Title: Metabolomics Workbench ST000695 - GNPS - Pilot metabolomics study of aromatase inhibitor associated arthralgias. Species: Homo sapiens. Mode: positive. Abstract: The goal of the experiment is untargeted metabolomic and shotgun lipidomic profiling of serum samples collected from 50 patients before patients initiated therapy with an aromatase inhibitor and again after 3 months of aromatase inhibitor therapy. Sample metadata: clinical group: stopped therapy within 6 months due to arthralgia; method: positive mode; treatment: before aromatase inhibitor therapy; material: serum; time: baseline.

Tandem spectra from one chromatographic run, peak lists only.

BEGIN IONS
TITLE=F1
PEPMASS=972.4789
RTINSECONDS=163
637.3035 100
654.3307 24
581.2411 16
972.4803 15
638.3064 4
END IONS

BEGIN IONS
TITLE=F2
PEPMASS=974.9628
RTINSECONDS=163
637.3039 100
659.2858 67
974.9578 53
638.3052 23
581.2421 18
654.3320 17
639.3096 14
640.3111 7
655.3334 5
966.4483 4
582.2432 3
641.3141 3
656.3372 3
END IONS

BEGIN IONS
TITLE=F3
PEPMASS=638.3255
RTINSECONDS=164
582.2448 100
526.1816 28
581.2385 16
525.1768 9
337.0230 8
393.0851 6
621.3071 5
394.0899 5
470.1169 4
338.0267 4
END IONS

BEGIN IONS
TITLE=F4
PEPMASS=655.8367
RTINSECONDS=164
638.3061 100
582.2429 51
639.3100 20
526.1816 12
581.2394 8
583.2456 7
637.3020 5
525.1768 4
337.0221 4
END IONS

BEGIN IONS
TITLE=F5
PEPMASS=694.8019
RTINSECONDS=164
637.3029 100
694.8005 91
59.0632 85
686.2874 69
581.2351 56
579.5332 56
656.2772 34
582.2495 29
525.1785 19
677.3825 17
634.4473 16
583.2648 12
654.3394 12
656.2567 8
337.0203 6
527.2166 5
677.4067 4
634.4758 4
END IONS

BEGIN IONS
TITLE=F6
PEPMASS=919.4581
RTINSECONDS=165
637.3014 100
531.2737 73
654.3286 18
638.3090 16
581.2421 15
548.3017 8
397.2011 4
119.0852 4
532.2759 4
END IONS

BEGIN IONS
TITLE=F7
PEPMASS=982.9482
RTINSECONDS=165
637.2997 100
675.2524 79
982.9555 40
654.3217 28
581.2313 7
581.2504 7
END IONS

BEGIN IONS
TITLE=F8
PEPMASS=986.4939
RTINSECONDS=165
637.3029 100
682.3593 89
986.4974 30
654.3271 20
581.2418 19
675.2566 6
659.2862 5
END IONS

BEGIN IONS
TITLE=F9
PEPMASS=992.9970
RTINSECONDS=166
637.3071 100
695.3541 89
654.3253 19
581.2398 18
992.9888 8
638.3165 5
661.2957 4
59.0653 3
END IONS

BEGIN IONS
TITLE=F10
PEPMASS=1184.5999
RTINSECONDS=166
531.2722 100
1184.5914 36
637.3022 14
548.2985 6
397.1997 5
654.3307 5
END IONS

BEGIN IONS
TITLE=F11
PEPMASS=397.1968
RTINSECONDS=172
397.2018 100
119.0856 78
149.0264 20
256.9622 14
263.1290 14
207.1063 9
133.0653 9
380.2211 9
276.9351 8
216.9498 8
135.0796 8
150.0267 7
277.0269 6
91.0573 5
262.1536 5
155.1434 4
101.0588 4
336.9865 4
END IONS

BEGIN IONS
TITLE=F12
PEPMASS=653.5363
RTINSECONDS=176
219.1732 100
636.2858 32
580.3376 24
524.2781 12
373.1833 10
581.2454 10
59.0633 9
163.1119 9
122.0841 8
538.4010 7
573.4307 6
580.2390 6
593.3857 6
636.3916 6
593.3535 5
532.2794 5
579.2347 4
123.0902 4
END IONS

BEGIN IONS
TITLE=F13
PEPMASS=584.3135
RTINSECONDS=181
584.3119 100
539.2528 97
159.0798 21
483.1944 10
231.0801 5
175.0139 5
107.0489 3
567.4380 3
253.1297 3
END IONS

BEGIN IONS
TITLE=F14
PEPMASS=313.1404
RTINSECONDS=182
149.0228 100
91.0555 91
313.1436 55
119.0896 14
296.1958 12
118.0812 8
205.0930 7
208.8828 6
205.0793 6
91.0778 4
END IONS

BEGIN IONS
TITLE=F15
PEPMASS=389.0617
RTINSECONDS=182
195.0359 100
116.9679 27
371.0547 20
389.0633 9
134.9792 7
END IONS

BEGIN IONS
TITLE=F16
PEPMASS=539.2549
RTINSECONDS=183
539.2520 100
159.0813 30
483.1803 15
175.0141 12
184.0730 11
521.3618 6
131.0840 5
522.4218 5
231.0762 5
107.0478 4
522.4059 4
468.3982 4
115.0514 4
479.0835 3
144.0609 3
141.0687 3
133.0638 3
522.1212 3
END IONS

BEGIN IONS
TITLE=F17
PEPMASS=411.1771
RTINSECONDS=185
217.0178 100
195.0361 49
394.2310 39
133.0626 37
149.0215 32
150.0262 24
232.9863 17
333.9799 9
59.0617 6
116.9698 5
280.1596 4
114.1351 4
END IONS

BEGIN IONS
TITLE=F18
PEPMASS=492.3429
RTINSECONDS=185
492.3412 100
475.2950 16
363.1710 14
419.2325 9
307.1069 6
433.2673 6
251.0518 3
163.0137 2
457.3294 1
86.0973 1
411.0872 1
251.0392 1
125.0005 1
490.7784 1
320.3374 1
320.3235 1
257.1796 1
END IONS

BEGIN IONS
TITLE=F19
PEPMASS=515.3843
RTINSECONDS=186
515.3825 100
195.0369 21
59.0630 19
120.0908 3
100.1114 3
END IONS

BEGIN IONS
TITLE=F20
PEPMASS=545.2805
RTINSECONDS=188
435.1698 100
545.2786 36
229.0007 31
183.0424 14
379.1069 11
165.0297 6
END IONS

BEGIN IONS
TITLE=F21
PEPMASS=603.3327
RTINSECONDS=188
603.3311 100
435.1665 13
59.0628 7
228.9926 6
305.2820 3
408.3093 2
323.2757 2
545.2726 2
543.3714 2
543.3925 2
267.1793 2
453.1696 2
195.0333 1
183.0423 1
586.4474 1
545.3039 1
435.1923 1
319.1880 1
END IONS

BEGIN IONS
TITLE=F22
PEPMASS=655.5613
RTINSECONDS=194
638.3061 100
582.2470 38
655.5626 11
526.1863 9
581.2407 5
END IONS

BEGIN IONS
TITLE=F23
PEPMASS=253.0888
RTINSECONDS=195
195.0358 100
116.9678 81
59.0625 46
253.0909 6
134.9784 5
114.9519 4
88.9368 3
END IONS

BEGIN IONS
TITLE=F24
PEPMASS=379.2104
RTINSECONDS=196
362.2536 100
326.2311 78
338.1954 29
251.2074 29
308.2251 29
344.2437 25
251.1939 24
149.0197 18
269.2092 15
326.2406 12
280.2272 10
205.1895 10
233.1884 9
308.2105 9
121.0995 8
76.0372 7
149.1242 6
133.1035 6
END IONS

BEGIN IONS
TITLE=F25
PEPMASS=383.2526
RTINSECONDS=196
323.2259 100
383.2535 83
341.2356 24
365.3185 3
END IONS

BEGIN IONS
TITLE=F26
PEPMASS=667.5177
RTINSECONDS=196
667.5166 100
323.2256 50
607.4910 46
309.2078 21
341.2369 17
383.2482 7
626.1110 7
327.2176 5
219.1730 3
END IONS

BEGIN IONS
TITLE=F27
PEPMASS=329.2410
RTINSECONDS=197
329.2421 100
268.2631 8
312.3255 6
250.9997 5
312.2652 4
294.2121 4
294.2230 4
193.1254 2
END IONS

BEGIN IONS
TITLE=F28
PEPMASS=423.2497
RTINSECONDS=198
341.1978 100
423.2477 38
382.2236 34
170.9937 19
359.2025 10
173.0116 10
185.0115 10
156.9781 8
271.1175 8
158.9957 6
195.0640 6
199.0255 6
167.0371 5
122.9774 4
257.1036 4
400.2443 3
243.0961 3
225.0397 3
END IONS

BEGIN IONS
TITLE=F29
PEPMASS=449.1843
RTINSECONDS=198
449.1815 100
243.0179 33
367.2784 13
117.0103 12
147.0182 10
393.0627 10
417.1472 9
389.2686 8
83.0518 8
361.0920 5
213.0079 5
315.2213 5
197.0521 5
426.0958 4
407.2531 4
179.0455 4
229.0023 3
387.1449 3
END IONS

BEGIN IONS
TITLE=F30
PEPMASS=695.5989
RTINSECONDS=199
351.3080 100
695.6052 31
217.0172 12
411.0474 9
635.4567 8
351.2715 3
END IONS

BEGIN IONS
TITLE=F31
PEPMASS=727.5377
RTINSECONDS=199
667.5150 100
607.4990 30
323.2237 26
443.2684 23
383.2515 20
309.2104 18
341.2389 11
727.5380 10
685.5251 5
327.2173 4
686.4791 3
END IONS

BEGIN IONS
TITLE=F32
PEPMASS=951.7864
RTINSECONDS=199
667.5145 100
951.7932 18
607.4919 13
891.7555 9
383.2452 5
323.2240 5
341.2324 3
END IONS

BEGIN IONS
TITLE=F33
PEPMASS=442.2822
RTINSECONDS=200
323.2261 100
425.3127 92
401.2459 56
442.2785 50
382.2482 37
341.2088 27
382.2704 27
341.2375 24
59.0519 20
324.2179 19
419.2692 15
175.1355 12
117.0927 12
158.9934 11
425.3496 11
353.2281 10
341.1920 10
324.2413 10
END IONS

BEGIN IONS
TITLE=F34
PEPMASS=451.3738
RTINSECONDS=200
451.3769 100
434.2251 17
433.3785 17
59.0638 15
416.3607 12
390.9720 12
391.2650 9
195.0325 7
155.0708 3
END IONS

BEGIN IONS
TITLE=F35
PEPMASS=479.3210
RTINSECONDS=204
479.3169 100
59.0630 25
195.0387 18
323.2216 18
461.3371 8
314.9883 7
443.2227 6
288.1565 5
397.2401 4
341.2341 2
END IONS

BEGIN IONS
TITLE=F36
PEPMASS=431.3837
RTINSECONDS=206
237.0831 100
431.3806 92
195.0352 78
116.9690 18
312.2993 10
244.1929 9
228.1954 7
209.1700 7
244.2564 6
175.1474 5
237.1482 5
152.9850 5
226.1949 4
95.0910 3
134.9784 3
161.0367 3
END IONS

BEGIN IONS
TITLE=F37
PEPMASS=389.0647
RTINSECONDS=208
195.0359 100
116.9678 32
371.0536 17
389.0644 6
134.9791 5
END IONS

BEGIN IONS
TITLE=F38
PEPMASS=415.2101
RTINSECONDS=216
415.2073 100
119.0855 42
398.2996 9
295.1907 8
398.2391 6
354.9934 5
294.9073 5
135.0799 5
234.9026 4
133.0616 4
232.9561 4
379.2931 3
301.1372 3
298.1835 3
232.9859 3
252.9309 3
369.2280 2
338.2010 2
END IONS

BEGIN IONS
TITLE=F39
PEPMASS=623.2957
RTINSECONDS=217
623.2985 100
588.5051 29
59.0628 11
606.5226 8
561.1807 6
338.9581 5
588.4829 5
578.4918 5
563.3107 5
195.0347 4
606.3888 3
606.4896 3
403.3903 3
298.2493 2
614.9141 2
57.0719 1
END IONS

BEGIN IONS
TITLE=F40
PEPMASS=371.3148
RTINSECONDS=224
195.0385 100
59.0631 53
116.9696 47
268.2620 26
268.9443 16
294.9992 13
311.0367 10
310.9743 10
310.9869 10
192.8950 8
134.9750 5
232.9859 4
101.0613 4
312.3323 3
END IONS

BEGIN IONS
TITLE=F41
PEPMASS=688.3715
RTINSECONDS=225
688.3663 100
671.3518 87
551.2828 59
431.2266 56
549.2626 20
285.1711 20
105.0705 16
511.2496 15
411.1945 15
271.1335 15
395.2083 10
483.1866 9
549.2838 9
303.1791 5
119.0526 5
405.1719 5
533.2763 4
171.0485 4
END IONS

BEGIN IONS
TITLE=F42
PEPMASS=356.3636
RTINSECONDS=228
59.0630 100
356.3626 40
298.3098 10
253.1446 9
339.3435 7
249.1849 4
END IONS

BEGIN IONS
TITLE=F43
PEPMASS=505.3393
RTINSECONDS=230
505.3404 100
59.0628 20
324.9196 7
195.0381 6
449.1257 6
470.3555 2
END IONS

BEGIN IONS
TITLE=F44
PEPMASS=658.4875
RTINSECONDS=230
658.4859 100
177.0905 28
459.2579 9
133.0659 3
END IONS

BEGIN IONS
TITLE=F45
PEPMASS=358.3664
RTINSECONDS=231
358.3672 100
341.0924 50
340.3622 6
256.9624 5
265.0608 3
99.0093 3
117.0176 2
152.0619 2
228.0921 2
88.0796 2
251.0454 2
END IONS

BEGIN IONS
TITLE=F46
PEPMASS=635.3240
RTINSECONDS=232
635.3322 100
523.1990 50
579.2575 17
467.1298 13
335.1838 8
219.1777 6
59.0627 3
213.1592 3
579.2787 3
279.1185 2
END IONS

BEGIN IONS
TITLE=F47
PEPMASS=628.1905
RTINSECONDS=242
371.1011 100
355.0670 95
628.1899 49
281.0504 25
223.0627 25
445.1167 23
429.0884 21
266.9990 20
341.0163 18
297.0829 8
207.0301 7
389.1050 6
611.3260 6
299.0624 4
268.9800 4
285.0083 4
593.1512 4
611.1620 4
END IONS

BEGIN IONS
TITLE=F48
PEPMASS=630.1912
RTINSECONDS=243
630.1913 100
357.0667 60
373.0995 56
355.0659 44
371.1008 33
447.1148 31
356.0676 30
225.0610 27
343.0158 27
431.0924 24
223.0650 23
445.1195 17
281.0521 16
283.0441 14
613.3111 13
613.3443 13
207.0321 11
285.0090 10
END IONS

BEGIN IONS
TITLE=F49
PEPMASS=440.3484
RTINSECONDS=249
303.2914 100
440.3528 35
405.3676 31
423.2627 18
423.3855 14
87.0454 12
203.1311 11
101.0611 10
115.0766 9
107.0732 8
89.0580 7
175.1335 6
149.0214 5
423.3217 5
123.1162 4
423.3141 4
319.1494 4
309.2878 4
END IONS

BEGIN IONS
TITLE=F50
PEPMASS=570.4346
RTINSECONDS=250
570.4345 100
177.0900 55
371.2079 15
517.4626 6
133.0657 5
489.4664 5
535.4708 4
END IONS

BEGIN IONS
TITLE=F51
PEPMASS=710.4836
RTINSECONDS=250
710.4803 100
693.3536 10
59.0637 4
693.3895 3
637.3066 2
650.2173 1
119.0813 1
119.0901 1
END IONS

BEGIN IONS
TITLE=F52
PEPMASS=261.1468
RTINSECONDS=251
98.9779 100
99.9793 70
158.9930 50
160.0011 43
201.0341 38
140.0075 37
201.0623 34
226.1786 33
160.0081 28
180.9831 27
177.9856 24
159.0206 22
116.9848 21
220.0934 20
200.9819 19
200.0197 12
178.0082 12
101.0091 9
END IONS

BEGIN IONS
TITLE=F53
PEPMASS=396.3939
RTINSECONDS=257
59.0627 100
149.0230 61
379.2141 43
396.3939 39
101.0596 19
379.1927 13
261.1404 10
379.2698 9
351.2330 7
249.0726 5
379.3111 5
87.0438 4
71.0864 4
57.0741 4
55.0583 4
END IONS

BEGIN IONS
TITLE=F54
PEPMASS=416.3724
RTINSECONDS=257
416.3724 100
399.2475 45
299.1552 11
399.3357 10
371.3188 9
299.1664 8
119.0848 7
199.0713 6
399.3535 5
358.2746 4
356.1646 4
120.0866 4
399.2218 3
370.3057 3
175.0148 3
261.1774 3
399.3146 2
89.0654 2
END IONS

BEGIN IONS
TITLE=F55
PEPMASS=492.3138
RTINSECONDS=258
475.2959 100
363.1732 88
419.2350 88
251.0433 51
307.1050 38
457.3342 7
475.3379 5
397.0773 4
END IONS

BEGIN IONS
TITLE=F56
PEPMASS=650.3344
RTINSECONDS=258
633.3105 100
577.2363 20
650.3438 15
521.1792 6
603.3133 4
END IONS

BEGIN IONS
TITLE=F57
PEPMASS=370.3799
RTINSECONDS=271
59.0629 100
370.3802 100
325.3289 61
353.3352 15
325.2869 12
353.2537 9
353.2245 8
324.3279 7
185.1536 7
353.2783 5
311.2622 5
180.1732 5
251.0042 4
309.9922 4
227.1300 4
207.2166 4
352.1974 4
325.2081 4
END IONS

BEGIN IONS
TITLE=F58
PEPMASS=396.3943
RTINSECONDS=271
59.0631 100
396.3923 32
149.0229 31
379.2120 18
101.0610 10
249.0730 5
261.1474 5
END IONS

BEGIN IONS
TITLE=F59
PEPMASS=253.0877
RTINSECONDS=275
195.0354 100
116.9682 46
59.0635 38
134.9790 5
88.9387 5
236.1723 3
END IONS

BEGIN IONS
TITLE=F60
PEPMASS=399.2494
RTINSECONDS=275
399.2550 100
339.3432 97
299.1618 51
338.9606 47
199.0691 28
59.0625 25
338.3464 16
256.9565 14
322.3145 10
256.9780 9
97.1052 6
147.1182 3
END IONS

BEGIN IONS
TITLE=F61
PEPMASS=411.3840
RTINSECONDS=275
217.0181 100
411.3864 42
195.0318 15
195.0438 9
253.2147 9
109.1033 9
114.1356 7
149.0219 7
293.0222 7
293.2832 7
394.2264 6
351.0543 6
280.1606 5
353.3281 4
232.9780 3
END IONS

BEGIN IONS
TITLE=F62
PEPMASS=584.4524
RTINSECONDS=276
584.4487 100
177.0905 53
196.0397 13
371.0517 11
371.2000 10
195.0357 9
133.0907 7
371.2124 6
133.0657 5
567.4185 4
566.0812 4
116.9643 4
462.2789 4
390.0606 4
390.0760 4
389.0815 4
372.0593 4
372.0766 4
END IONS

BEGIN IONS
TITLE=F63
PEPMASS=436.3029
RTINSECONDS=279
419.1638 100
376.2862 44
419.3160 33
149.0223 24
394.2921 8
275.1647 8
394.3079 7
391.2874 7
71.0865 5
293.1746 4
END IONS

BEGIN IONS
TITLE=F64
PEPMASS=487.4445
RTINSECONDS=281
487.4459 100
59.0622 54
427.1608 26
270.2381 18
469.3452 17
427.2381 16
195.0329 11
339.0445 6
178.9970 2
END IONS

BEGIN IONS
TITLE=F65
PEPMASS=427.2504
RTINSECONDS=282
427.2518 100
178.9994 22
164.9858 14
247.0630 13
261.0776 9
324.3288 8
194.9977 8
180.9827 5
196.9816 5
265.0693 2
410.2853 2
101.0600 2
197.0049 1
194.9890 1
END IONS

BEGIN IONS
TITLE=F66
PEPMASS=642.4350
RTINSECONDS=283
625.4061 100
642.4343 63
505.3509 62
385.2932 41
487.3395 24
239.2352 18
119.0851 15
105.0704 6
519.3359 4
367.2646 4
END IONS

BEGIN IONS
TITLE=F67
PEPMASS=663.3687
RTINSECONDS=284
663.3637 100
605.3209 10
59.0626 3
326.3466 2
184.0826 1
END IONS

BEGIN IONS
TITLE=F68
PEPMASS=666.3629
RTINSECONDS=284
666.3652 100
621.3071 92
509.1839 11
565.2429 8
433.1544 3
END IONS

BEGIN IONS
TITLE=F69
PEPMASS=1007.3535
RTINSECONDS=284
1007.3533 100
895.2307 44
951.2965 25
479.0765 5
END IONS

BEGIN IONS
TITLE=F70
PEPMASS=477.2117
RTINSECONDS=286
417.1587 100
335.1772 60
361.0968 34
279.1125 26
271.2048 17
223.0518 13
305.0323 12
215.1409 9
213.1648 4
243.1714 4
END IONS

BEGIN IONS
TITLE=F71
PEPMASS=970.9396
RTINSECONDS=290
621.3088 100
638.3412 33
683.2327 23
565.2413 16
509.1857 12
970.9365 10
950.4348 10
660.3975 8
350.3341 7
622.3141 6
660.8875 5
END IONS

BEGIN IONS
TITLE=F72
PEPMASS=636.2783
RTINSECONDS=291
619.2908 100
621.3054 50
265.0977 18
565.2457 17
509.1903 7
621.3374 4
619.3935 4
601.0626 4
223.0512 4
END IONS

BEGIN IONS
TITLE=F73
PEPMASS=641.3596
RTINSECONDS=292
624.3180 100
568.2551 14
512.1913 13
511.1906 10
567.2515 4
623.3143 4
END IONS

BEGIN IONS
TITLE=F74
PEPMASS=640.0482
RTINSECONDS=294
623.3149 100
622.3116 21
511.1902 16
567.2516 14
510.1871 12
566.2499 7
454.1251 3
END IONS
